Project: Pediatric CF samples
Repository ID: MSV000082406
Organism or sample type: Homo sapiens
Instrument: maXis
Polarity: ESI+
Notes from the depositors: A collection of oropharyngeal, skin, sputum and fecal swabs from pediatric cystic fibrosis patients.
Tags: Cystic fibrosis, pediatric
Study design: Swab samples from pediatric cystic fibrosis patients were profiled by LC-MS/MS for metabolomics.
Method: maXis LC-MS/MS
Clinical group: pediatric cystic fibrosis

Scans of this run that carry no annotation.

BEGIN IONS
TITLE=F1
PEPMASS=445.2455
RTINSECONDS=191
137.0554 89
155.1179 450
173.1258 76
199.1772 115
203.1199 279
215.1349 999
216.1377 89
233.0729 150
244.1000 85
261.1028 103
END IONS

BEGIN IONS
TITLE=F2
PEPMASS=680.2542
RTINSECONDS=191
229.1499 10
337.1026 480
338.1042 89
339.1049 22
341.1804 11
365.1335 999
366.1371 197
367.1365 36
472.5644 10
END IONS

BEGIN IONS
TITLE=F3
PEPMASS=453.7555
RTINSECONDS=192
115.0812 117
147.0726 186
183.1466 130
198.1196 250
200.1333 286
226.1147 999
227.1162 200
228.1299 171
244.1271 957
436.2522 328
END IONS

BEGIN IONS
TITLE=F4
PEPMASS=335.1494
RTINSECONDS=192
105.0286 466
106.0331 259
120.0772 104
130.0457 145
149.0561 999
150.0590 763
151.0597 152
223.0694 94
242.0523 87
333.2520 153
END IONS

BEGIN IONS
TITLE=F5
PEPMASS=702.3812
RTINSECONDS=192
163.0714 999
244.1267 676
337.1047 149
365.1390 279
375.9785 120
456.0882 115
504.2384 276
529.7924 130
572.2435 122
589.2813 135
END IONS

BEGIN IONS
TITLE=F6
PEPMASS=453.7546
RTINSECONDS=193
147.0733 328
183.1105 162
183.1436 178
226.1156 527
227.0954 187
244.1258 999
245.1292 234
323.1709 199
436.2182 129
436.2558 151
END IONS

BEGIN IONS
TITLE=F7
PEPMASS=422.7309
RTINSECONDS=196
120.0772 671
129.0982 220
159.0887 165
217.0970 236
226.1154 999
235.1057 339
244.1659 750
339.2033 147
357.2464 185
368.1548 152
END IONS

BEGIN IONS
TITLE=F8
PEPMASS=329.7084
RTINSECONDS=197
84.0761 63
86.0917 105
105.0286 194
129.0981 188
149.0558 999
150.0588 32
187.1029 51
201.1204 117
204.1303 183
229.1135 52
END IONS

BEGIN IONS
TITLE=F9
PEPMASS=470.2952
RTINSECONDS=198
131.1125 218
147.0736 76
152.1033 140
182.0960 126
209.0951 131
229.1512 999
305.6980 75
312.0991 118
345.6830 88
435.2134 93
END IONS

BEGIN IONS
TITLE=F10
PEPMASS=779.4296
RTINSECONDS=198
183.1482 72
211.1426 73
226.1155 499
245.1087 333
470.2211 696
471.2222 126
535.3229 208
536.3226 85
569.2886 100
779.4291 999
END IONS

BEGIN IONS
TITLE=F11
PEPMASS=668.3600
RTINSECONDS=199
196.1293 222
277.1917 274
279.2041 202
305.1844 310
307.2020 338
317.1797 200
335.1936 227
422.2628 999
423.2647 318
452.2728 435
END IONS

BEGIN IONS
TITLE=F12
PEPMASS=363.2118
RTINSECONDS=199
105.0293 664
129.0971 267
163.0718 999
164.0758 351
183.1456 256
185.0904 269
214.1517 267
226.1163 268
272.1938 643
343.2302 222
END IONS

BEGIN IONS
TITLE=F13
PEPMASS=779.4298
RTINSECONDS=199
169.1283 81
183.1462 110
226.1150 440
245.1056 218
470.2221 579
471.2227 201
492.7617 72
535.3197 262
578.1191 79
779.4230 999
END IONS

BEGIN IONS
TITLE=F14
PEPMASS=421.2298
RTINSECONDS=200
120.0770 501
130.0615 165
132.0768 191
159.0875 551
170.0564 413
226.1162 498
226.1519 116
235.1034 122
244.1630 999
328.1640 130
END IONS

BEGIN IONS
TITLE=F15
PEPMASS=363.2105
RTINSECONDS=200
105.0297 485
129.0977 414
161.0550 334
163.0737 999
164.0755 559
175.1425 625
211.1531 365
215.1368 339
230.1157 383
243.0948 321
END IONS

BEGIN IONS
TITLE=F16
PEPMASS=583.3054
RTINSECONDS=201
147.0743 135
226.1182 117
244.1255 999
260.1044 97
267.1546 253
337.1046 360
338.1050 194
388.1628 144
436.2546 148
487.2322 151
END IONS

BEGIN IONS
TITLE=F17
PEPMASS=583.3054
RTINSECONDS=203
133.0840 78
244.1236 405
245.1350 76
267.1192 91
267.1526 486
332.2134 78
337.1030 999
338.1102 235
355.1067 84
366.1382 100
END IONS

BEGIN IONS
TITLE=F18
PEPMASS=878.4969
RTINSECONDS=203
169.1326 163
226.1164 158
245.1109 488
310.2145 203
422.2399 150
470.2235 999
471.2269 293
666.3486 464
667.3544 285
878.4942 644
END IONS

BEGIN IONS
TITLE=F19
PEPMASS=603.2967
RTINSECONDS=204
201.1200 999
212.0868 263
229.1145 682
246.1440 181
340.1526 293
358.1562 346
359.1581 189
365.1349 617
366.1381 180
473.1834 249
END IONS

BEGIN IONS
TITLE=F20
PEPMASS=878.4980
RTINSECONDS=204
226.1175 215
245.1120 262
409.2881 100
422.2294 86
470.2232 999
471.2236 238
635.3907 163
666.3486 387
667.3487 88
878.5020 452
END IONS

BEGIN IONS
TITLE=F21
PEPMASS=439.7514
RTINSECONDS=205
169.1304 190
185.1611 471
197.1243 134
198.1221 113
226.1153 754
227.1167 160
245.1104 999
246.1145 136
249.0636 143
422.2419 119
END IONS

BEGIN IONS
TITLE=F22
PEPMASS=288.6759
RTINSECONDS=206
110.0670 999
111.0692 119
116.0660 467
153.0140 89
178.1280 414
223.1514 384
224.1560 170
231.0518 153
251.1502 268
253.0761 109
END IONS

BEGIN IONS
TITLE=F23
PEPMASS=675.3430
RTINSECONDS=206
149.0557 113
163.0726 334
226.1154 331
243.1088 62
261.1174 78
337.1044 494
341.1418 52
358.1695 466
359.1776 81
365.1346 999
END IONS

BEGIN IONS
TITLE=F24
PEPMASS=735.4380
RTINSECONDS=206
209.0892 65
226.1123 66
229.1505 73
305.1607 80
323.1692 393
454.2682 67
507.2849 77
551.3168 999
552.3217 314
735.4335 97
END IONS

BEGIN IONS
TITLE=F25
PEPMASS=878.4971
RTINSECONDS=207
226.1167 373
245.1116 329
409.2804 111
422.2412 169
470.2230 999
471.2291 206
634.3904 112
666.3469 359
667.3501 159
878.4999 613
END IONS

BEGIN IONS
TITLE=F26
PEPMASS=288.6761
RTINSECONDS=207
105.0310 61
110.0668 999
111.0678 74
116.0692 139
178.1311 394
206.1270 112
223.1520 573
224.1577 59
231.0534 56
251.1474 191
END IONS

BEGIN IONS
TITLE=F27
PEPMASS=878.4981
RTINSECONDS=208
226.1149 317
245.1114 302
422.2449 97
470.2208 999
471.2288 140
563.1354 126
634.3927 145
666.3401 466
667.3536 139
878.4951 776
END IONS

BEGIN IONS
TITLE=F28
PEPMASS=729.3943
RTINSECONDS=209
115.0834 100
120.0757 130
198.1211 152
226.1147 999
229.1525 294
276.1331 295
356.1913 110
454.2633 571
455.2664 101
501.2403 210
END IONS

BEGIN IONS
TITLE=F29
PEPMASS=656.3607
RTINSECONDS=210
228.1317 669
245.1101 999
271.1744 262
296.1965 124
299.1683 974
300.1717 159
338.1059 167
367.2359 157
384.2588 273
412.2517 351
END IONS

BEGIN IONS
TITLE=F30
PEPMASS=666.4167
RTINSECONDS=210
183.1458 123
185.1609 74
211.1393 111
213.1593 87
244.1275 999
245.1306 67
310.2097 231
353.1996 55
423.2945 76
454.2647 118
END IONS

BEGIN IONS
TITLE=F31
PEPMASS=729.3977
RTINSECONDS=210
165.0986 191
198.1185 337
226.1156 999
229.1542 478
243.1100 190
258.0976 176
276.1358 238
337.1109 294
454.2612 736
598.3231 204
END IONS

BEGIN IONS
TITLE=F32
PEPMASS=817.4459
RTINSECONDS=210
226.1141 62
229.1526 117
244.1190 61
261.1211 73
365.1256 62
461.2393 74
571.3000 63
589.2953 396
590.3079 109
817.4413 999
END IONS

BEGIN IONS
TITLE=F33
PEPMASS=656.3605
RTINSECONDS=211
86.0917 153
200.1352 148
228.1310 761
245.1110 999
271.1734 178
299.1690 940
300.1707 164
367.2328 155
384.2573 309
412.2556 284
END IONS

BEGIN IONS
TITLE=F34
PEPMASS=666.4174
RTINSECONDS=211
147.0732 76
183.1464 139
211.1403 144
213.1561 102
244.1261 999
245.1297 120
310.2110 170
395.3005 41
423.2961 65
454.2654 156
END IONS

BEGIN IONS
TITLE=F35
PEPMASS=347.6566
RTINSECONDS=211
164.0771 147
223.1021 129
225.0879 169
260.1316 652
283.1332 999
310.1007 162
327.1280 127
338.6517 236
339.1469 164
347.6558 432
END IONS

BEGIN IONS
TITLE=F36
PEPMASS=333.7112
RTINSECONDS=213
105.0291 293
147.0717 124
149.0564 999
150.0590 138
183.1468 139
185.1623 108
211.1424 82
213.1561 80
227.0987 54
244.1246 199
END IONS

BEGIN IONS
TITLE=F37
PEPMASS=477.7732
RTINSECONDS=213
141.0981 517
159.0888 355
226.1153 644
233.0710 234
244.1641 983
267.1544 999
268.1568 250
272.1695 420
469.2791 702
470.2769 231
END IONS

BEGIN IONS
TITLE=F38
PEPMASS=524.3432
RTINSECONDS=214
116.0645 181
169.1314 999
185.1604 352
197.1247 719
213.1570 379
215.1386 142
267.1552 921
296.2001 125
310.2103 265
312.1838 113
END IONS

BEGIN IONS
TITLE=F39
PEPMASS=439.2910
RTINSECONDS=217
159.0777 92
183.1454 999
184.1504 110
185.1508 109
211.1394 734
212.1448 165
229.1593 155
249.1091 197
283.1210 82
324.2275 82
END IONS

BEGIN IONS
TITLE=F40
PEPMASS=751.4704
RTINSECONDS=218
197.1269 113
199.1425 91
229.1508 154
244.1270 999
245.1282 154
310.2112 101
312.2273 134
339.2082 94
409.2820 108
440.2477 340
END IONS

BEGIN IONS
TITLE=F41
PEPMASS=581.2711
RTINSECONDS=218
129.0967 23
181.0495 37
265.1365 47
267.1184 21
267.1539 999
268.1580 163
269.1558 30
272.1925 22
337.1035 148
338.1013 47
END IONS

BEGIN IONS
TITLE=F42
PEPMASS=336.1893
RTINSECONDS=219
86.0919 392
103.0493 191
104.0521 42
105.0278 132
120.0764 999
121.0799 35
143.1129 340
149.0570 63
200.0393 37
215.0217 38
END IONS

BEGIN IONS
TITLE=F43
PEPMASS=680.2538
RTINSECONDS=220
143.1188 15
171.1095 12
337.1018 447
337.1577 14
338.1020 117
339.1115 13
365.1343 999
366.1361 234
366.1995 11
367.1410 40
END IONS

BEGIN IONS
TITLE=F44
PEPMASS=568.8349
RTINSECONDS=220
213.0843 263
229.1490 390
230.1101 999
249.1088 141
251.1226 153
337.1016 477
340.1859 136
342.2362 151
365.1320 351
566.2673 213
END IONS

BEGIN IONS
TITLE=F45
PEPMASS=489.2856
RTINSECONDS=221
171.1458 312
199.1417 367
215.1366 152
226.1156 605
227.1158 209
245.1099 999
246.1154 158
256.1050 403
355.1759 168
470.2217 151
END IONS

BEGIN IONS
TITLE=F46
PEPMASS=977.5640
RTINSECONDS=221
226.1174 99
246.1171 53
470.2231 728
471.2255 206
508.3411 99
666.3431 390
667.3422 157
733.4679 114
734.4746 48
977.5678 999
END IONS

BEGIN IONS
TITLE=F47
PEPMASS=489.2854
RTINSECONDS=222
171.1442 244
197.1241 104
199.1409 428
226.1154 517
245.1106 999
246.1112 130
310.2072 92
355.1714 132
422.2439 127
470.2272 117
END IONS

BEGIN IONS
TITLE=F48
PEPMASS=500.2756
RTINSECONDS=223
171.1455 724
181.0458 269
197.1244 242
199.1420 999
226.1151 268
245.1117 852
319.6805 222
337.1100 264
492.2023 522
493.2060 307
END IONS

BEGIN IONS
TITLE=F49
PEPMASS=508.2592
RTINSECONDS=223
181.0468 315
261.1060 119
265.1391 466
267.1529 194
343.1013 202
386.2040 118
444.2431 107
458.7202 126
500.2550 125
508.2604 999
END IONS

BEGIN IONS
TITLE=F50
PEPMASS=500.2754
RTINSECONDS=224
171.1453 963
172.1497 175
181.0460 361
199.1404 999
245.1087 367
265.1342 196
344.6630 240
345.1653 209
492.2061 329
493.1994 241
END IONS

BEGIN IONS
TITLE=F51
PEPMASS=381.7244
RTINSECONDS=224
89.0541 660
133.0856 999
149.0559 356
177.1075 582
221.1356 504
240.0861 330
262.1250 365
283.1717 402
331.1912 276
359.1723 374
END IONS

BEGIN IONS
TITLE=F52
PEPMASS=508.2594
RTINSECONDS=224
181.0579 131
219.0957 286
229.1524 124
265.1375 355
267.1540 143
331.1208 114
337.1009 203
372.2124 129
443.7433 137
508.2581 999
END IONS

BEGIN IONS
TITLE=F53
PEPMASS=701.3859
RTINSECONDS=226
120.0788 352
183.1454 690
211.1400 999
219.1458 696
247.1410 384
326.2028 714
340.1863 355
376.1831 515
473.2362 612
586.3242 367
END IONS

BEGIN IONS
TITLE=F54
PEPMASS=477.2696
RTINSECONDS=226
142.1240 211
166.0783 167
187.1410 495
203.0509 126
263.1360 999
264.1390 225
265.1430 344
267.1456 136
343.6977 122
477.2646 134
END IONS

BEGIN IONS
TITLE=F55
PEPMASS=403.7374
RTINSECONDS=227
89.0576 561
133.0818 999
155.0988 206
177.1093 543
216.0587 219
262.1183 293
279.1042 216
291.0984 269
343.1133 269
381.1991 349
END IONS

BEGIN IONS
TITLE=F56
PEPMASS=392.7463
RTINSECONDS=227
89.0559 931
133.0854 648
177.1054 999
181.0452 327
247.0765 242
257.1371 329
278.1240 244
282.0973 240
331.1681 291
391.2263 308
END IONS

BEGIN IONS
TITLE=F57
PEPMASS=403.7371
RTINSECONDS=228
89.0567 552
131.0649 280
133.0844 691
163.0701 443
167.0662 420
177.1124 794
178.0870 435
201.1218 999
383.1524 471
384.1470 384
END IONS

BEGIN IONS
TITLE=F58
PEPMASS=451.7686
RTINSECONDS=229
129.1000 225
199.1039 100
229.1523 694
263.1347 999
264.1411 161
268.1267 175
312.1891 88
329.2177 90
341.1692 84
450.2397 333
END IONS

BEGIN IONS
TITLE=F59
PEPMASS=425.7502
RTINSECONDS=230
89.0535 250
133.0798 614
167.0665 265
177.1103 356
180.9863 277
199.1416 591
209.0793 313
211.1390 256
226.1153 999
341.1826 407
END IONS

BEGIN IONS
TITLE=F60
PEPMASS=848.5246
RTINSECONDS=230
226.1142 452
244.1654 109
312.2245 201
341.1798 999
342.1848 138
409.2726 170
508.3490 123
537.3007 345
845.9761 133
848.5260 281
END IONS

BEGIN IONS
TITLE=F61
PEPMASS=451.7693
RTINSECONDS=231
129.0983 145
181.0955 112
229.1515 692
263.1364 999
264.1402 90
268.1241 202
286.1378 110
381.2126 92
399.2232 106
450.2430 295
END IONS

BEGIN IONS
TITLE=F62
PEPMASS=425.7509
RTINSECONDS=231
89.0560 406
116.0664 314
133.0827 999
167.0667 254
171.1437 255
177.1070 423
180.9870 414
199.1413 403
211.1390 245
226.1176 304
END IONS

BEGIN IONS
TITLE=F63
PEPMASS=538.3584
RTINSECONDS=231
116.0673 92
183.1463 999
184.1493 117
185.1629 213
211.1405 516
213.1584 260
310.2111 117
326.2049 108
337.1032 118
338.1076 78
END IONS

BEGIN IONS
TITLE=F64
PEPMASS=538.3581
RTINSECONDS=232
116.0665 72
183.1468 999
185.1612 267
211.1408 478
212.1460 66
213.1576 303
229.1543 120
263.0816 75
310.2106 76
337.0995 242
END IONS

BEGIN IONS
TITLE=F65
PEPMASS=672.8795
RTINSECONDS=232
163.0728 934
200.1010 329
226.1170 459
245.1100 999
246.1143 218
268.1637 239
367.2325 211
467.2653 226
470.2208 646
566.3288 361
END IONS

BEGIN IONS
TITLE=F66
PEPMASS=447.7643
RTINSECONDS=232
89.0543 95
133.0832 999
144.0719 127
177.1075 509
221.1375 117
232.1271 105
261.1021 126
263.0730 96
283.1724 200
289.1300 85
END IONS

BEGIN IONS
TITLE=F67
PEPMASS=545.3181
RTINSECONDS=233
181.0471 71
233.0765 129
263.1369 211
264.1430 45
337.1028 999
338.1070 132
354.1715 56
399.2085 38
400.2297 40
415.1651 42
END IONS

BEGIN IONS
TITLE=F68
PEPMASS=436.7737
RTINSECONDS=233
89.0547 489
133.0821 999
134.0825 241
144.0738 275
177.1096 392
221.1312 212
229.1479 211
245.0657 221
249.1427 210
435.2179 494
END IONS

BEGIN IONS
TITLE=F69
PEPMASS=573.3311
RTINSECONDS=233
226.1152 327
245.1117 999
261.1095 209
337.1040 918
338.1060 171
365.1331 982
366.1391 178
367.2326 228
470.2265 239
480.3149 181
END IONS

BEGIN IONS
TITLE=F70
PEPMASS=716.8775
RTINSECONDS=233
226.1217 149
229.1521 999
245.1273 89
337.1034 161
338.1021 87
357.2194 92
454.2664 122
520.2777 270
521.2780 107
529.1669 71
END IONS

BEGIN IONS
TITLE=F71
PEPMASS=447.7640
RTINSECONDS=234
89.0552 832
133.0829 999
177.1106 527
211.1436 162
261.1046 352
263.0794 292
268.0941 195
283.1674 535
289.0741 161
365.1960 186
END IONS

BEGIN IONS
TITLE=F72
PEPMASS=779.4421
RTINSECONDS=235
185.1249 40
282.1795 51
323.1719 33
687.3813 999
687.8178 24
687.8813 739
688.3865 300
688.8866 80
689.3807 32
779.4393 427
END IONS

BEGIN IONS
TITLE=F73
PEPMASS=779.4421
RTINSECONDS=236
185.1263 67
244.1616 39
323.1706 37
469.2754 33
501.2146 33
687.3804 999
687.8825 819
688.3842 324
688.8851 103
779.4399 582
END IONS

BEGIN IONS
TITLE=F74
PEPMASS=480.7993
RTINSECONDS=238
89.0532 231
107.0449 725
124.0756 169
131.0676 131
133.0819 999
149.0573 139
161.0897 113
177.1086 456
187.1092 351
281.1500 301
END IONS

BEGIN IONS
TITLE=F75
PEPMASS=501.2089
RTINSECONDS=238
181.0458 79
182.0617 77
185.0413 119
251.1490 89
261.1021 81
263.1354 98
279.1325 79
461.2939 77
462.2869 101
501.2079 999
END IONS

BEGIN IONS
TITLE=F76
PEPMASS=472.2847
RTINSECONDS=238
124.0772 145
133.0827 999
177.1098 288
183.1446 128
233.0746 449
234.0887 141
261.1058 706
262.1081 150
263.1200 164
365.1882 130
END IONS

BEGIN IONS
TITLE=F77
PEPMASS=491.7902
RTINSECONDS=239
89.0563 243
133.0809 531
177.1080 744
233.0749 204
279.0671 999
280.0703 262
281.1354 311
283.1682 213
301.0939 241
303.0284 264
END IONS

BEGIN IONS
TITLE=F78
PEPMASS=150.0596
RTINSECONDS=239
77.0350 487
95.0444 57
105.0282 999
106.0323 149
134.0949 158
135.1032 69
END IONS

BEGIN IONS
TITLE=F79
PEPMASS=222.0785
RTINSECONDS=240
105.0291 604
149.0551 85
163.0226 90
165.0575 75
181.0296 286
182.0339 74
199.0412 999
200.0426 138
201.0415 218
207.0486 142
END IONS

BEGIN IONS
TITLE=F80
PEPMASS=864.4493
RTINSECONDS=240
247.1409 220
279.1327 999
376.1859 208
473.2376 263
489.2736 389
490.2746 142
558.3242 153
586.3245 474
587.3246 222
864.4450 202
END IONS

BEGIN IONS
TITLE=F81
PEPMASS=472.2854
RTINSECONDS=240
149.0559 315
230.0658 157
233.0753 338
234.0828 176
238.9968 174
261.1078 999
263.1237 277
265.0136 147
265.1376 340
283.0222 281
END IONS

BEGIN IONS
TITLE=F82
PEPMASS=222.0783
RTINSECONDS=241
105.0290 510
149.0563 118
163.0193 116
164.0216 63
165.0577 70
181.0318 228
199.0426 999
200.0431 203
201.0401 190
207.0514 64
END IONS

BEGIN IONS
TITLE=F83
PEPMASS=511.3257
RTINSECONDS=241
89.0554 340
133.0821 461
144.0734 188
177.1088 355
181.0475 140
199.1188 129
233.0749 999
234.0788 124
283.1737 177
307.0296 133
END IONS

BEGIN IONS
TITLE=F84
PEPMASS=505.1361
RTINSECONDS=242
178.9971 163
197.0102 205
215.0194 761
233.0773 142
249.0427 247
267.0512 549
285.0608 999
295.0467 697
295.1507 293
313.0560 576
END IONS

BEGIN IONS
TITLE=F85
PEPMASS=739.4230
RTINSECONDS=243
244.1263 999
245.1284 90
310.2108 94
423.2903 102
504.2414 311
505.2467 118
552.3080 65
603.3140 87
604.3146 47
739.4294 90
END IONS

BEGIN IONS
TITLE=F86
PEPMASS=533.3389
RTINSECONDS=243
89.0552 135
133.0823 999
166.0845 140
177.1094 581
199.1207 100
221.1349 296
233.0753 92
265.1609 110
283.1731 220
323.1413 94
END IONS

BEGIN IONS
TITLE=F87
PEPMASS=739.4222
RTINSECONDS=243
147.0715 69
244.1266 999
245.1306 124
310.2113 97
407.1919 61
423.2953 125
504.2435 330
505.2495 89
552.3107 75
603.3148 123
END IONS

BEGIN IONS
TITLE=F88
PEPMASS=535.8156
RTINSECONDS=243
89.0545 359
131.0658 162
133.0818 999
144.0753 168
177.1092 984
221.1364 344
233.0742 159
283.1696 335
325.1985 312
337.0997 264
END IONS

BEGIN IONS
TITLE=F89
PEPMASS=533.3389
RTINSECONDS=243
89.0558 330
133.0822 999
144.0719 172
177.1092 405
221.1361 191
233.0761 191
265.1635 225
283.1721 326
325.1187 156
325.1930 295
END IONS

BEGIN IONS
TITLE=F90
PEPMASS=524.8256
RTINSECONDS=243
89.0571 171
124.0751 156
133.0831 999
149.0569 207
177.1066 345
181.0452 452
221.1307 163
233.0761 163
309.1888 156
523.2795 146
END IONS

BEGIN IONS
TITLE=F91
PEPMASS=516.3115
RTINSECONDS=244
89.0524 282
133.0829 400
133.0948 584
137.0930 485
191.1394 999
233.0784 534
246.1214 161
305.1369 215
307.1618 275
365.0182 166
END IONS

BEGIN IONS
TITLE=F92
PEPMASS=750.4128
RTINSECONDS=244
213.1582 128
244.1268 999
245.1285 170
310.2073 170
504.2420 389
505.2436 123
644.3346 330
644.8397 208
739.9231 147
750.4127 377
END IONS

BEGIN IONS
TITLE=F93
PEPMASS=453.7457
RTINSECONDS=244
89.0519 218
99.0388 153
133.0845 186
145.0459 999
166.0896 186
177.1092 583
211.1409 211
233.0712 272
283.1711 206
285.0623 200
END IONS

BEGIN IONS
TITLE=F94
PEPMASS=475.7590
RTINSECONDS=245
89.0552 219
133.0815 550
145.0452 999
177.1081 407
221.1345 144
233.0746 212
265.1376 127
265.1616 87
267.1570 105
283.1765 162
END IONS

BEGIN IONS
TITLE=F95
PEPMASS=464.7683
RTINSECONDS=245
89.0553 319
99.0430 112
101.0205 137
102.0643 103
133.0828 539
145.0450 999
177.1108 342
189.0722 117
221.1360 123
233.0970 207
END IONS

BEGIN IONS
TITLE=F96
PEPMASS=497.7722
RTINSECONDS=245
133.0812 457
145.0455 999
151.0357 377
155.0950 107
177.1087 388
185.0757 103
233.1012 113
261.1115 117
283.1732 236
295.0816 93
END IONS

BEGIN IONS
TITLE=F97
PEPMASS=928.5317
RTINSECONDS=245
89.0548 126
133.0811 556
145.0477 464
177.1082 187
189.0728 138
233.0770 121
233.1027 225
277.1232 335
409.2040 121
928.5283 999
END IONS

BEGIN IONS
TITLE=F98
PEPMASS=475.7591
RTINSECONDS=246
89.0548 185
133.0824 662
145.0461 999
146.0498 121
177.1078 398
233.0766 187
265.1392 130
267.1534 118
279.1336 198
297.1467 298
END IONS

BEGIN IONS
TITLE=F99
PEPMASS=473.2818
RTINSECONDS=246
89.0543 194
133.0818 450
145.0451 999
166.0859 229
177.1088 414
221.1374 314
233.0752 410
233.1009 392
261.1035 421
262.1113 202
END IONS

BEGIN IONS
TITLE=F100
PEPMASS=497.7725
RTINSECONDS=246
89.0551 262
133.0822 374
144.0732 97
145.0462 999
146.0495 130
177.1087 301
221.1376 109
277.1254 130
283.1723 165
297.1457 95
END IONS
